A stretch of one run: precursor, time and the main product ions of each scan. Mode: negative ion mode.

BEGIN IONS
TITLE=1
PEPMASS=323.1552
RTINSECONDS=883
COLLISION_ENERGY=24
61.9870 326
79.1028 232
189.0148 221
191.0577 247
209.0670 302
255.2342 472
323.1577 999
END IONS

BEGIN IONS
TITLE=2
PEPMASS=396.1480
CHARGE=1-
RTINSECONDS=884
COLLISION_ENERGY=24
61.9872 301
192.1614 57
311.1698 999
312.1742 272
326.1912 91
339.2009 167
END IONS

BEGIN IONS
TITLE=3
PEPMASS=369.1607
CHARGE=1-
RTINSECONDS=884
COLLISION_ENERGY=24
61.9870 999
61.9900 299
74.0634 223
88.9123 253
92.0757 597
191.9881 302
221.9102 315
311.1691 851
END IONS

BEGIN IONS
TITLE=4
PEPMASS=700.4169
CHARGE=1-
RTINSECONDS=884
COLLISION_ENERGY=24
61.9871 999
65.0415 69
69.9802 69
75.0592 72
92.0736 182
112.8665 91
142.9035 74
145.8852 80
255.2347 130
281.2497 580
282.2522 136
END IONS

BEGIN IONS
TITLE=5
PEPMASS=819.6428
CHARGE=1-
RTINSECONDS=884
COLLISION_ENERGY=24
57.9743 220
190.8647 139
255.2330 203
281.2493 334
352.7005 114
447.8491 117
470.7695 130
627.5216 999
628.5234 265
759.6174 325
760.6156 186
END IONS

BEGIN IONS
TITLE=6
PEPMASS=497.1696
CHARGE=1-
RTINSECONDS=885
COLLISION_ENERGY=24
61.9871 182
66.0704 121
92.0746 304
100.0063 126
112.9845 143
116.8977 134
146.9655 199
147.0243 145
189.9297 133
497.1689 999
END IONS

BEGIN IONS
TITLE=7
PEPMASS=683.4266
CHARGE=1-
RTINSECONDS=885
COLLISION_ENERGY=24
146.9645 229
150.8810 197
151.0807 219
401.8132 249
505.3232 999
506.3230 334
END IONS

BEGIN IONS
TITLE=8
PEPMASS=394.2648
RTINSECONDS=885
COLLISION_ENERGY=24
59.0125 999
61.9870 456
75.0326 69
80.0282 83
97.9168 88
115.9041 89
188.1985 87
311.1698 827
312.1726 151
325.1853 819
326.1891 247
389.8315 91
END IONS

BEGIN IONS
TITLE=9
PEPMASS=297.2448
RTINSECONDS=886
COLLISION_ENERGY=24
59.0660 144
61.9871 301
152.0445 174
183.0124 291
297.2436 999
END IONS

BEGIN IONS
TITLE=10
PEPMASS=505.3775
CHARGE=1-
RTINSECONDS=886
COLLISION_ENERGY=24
59.0126 999
65.0769 26
123.1221 27
146.9639 30
339.1969 37
445.3560 84
459.3274 206
460.3329 86
END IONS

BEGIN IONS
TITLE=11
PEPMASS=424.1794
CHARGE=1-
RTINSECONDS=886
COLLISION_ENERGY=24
61.9869 283
62.0705 104
64.9601 93
92.0739 298
146.9654 137
200.1614 97
273.7047 100
339.2015 999
340.2043 320
424.1793 130
END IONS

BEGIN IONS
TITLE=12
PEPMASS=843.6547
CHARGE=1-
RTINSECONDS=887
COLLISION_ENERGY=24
83.0238 999
92.0760 346
146.9645 127
165.9281 99
166.8568 98
373.3346 101
381.8300 104
646.1191 106
741.5114 114
END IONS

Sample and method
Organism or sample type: Homo sapiens
MS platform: Thermo Q Exactive Orbitrap
Preparation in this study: Cells extracted with cold methanol (2e6 cells/mL), 30 min at -20C, clarified by centrifugation. Reversed-phase UPLC HSS T3, Q Exactive Orbitrap, top10 DDA, positive and negative modes; LipidSearch.
Material: cultured cells
Genotype: IFITM3 overexpression
Strain: K562
Run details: group: K562 Oe-IFITM3; chromatography: Reversed phase; ACQUITY UPLC HSS T3 (150 x 2.1mm,1.8um)
Project: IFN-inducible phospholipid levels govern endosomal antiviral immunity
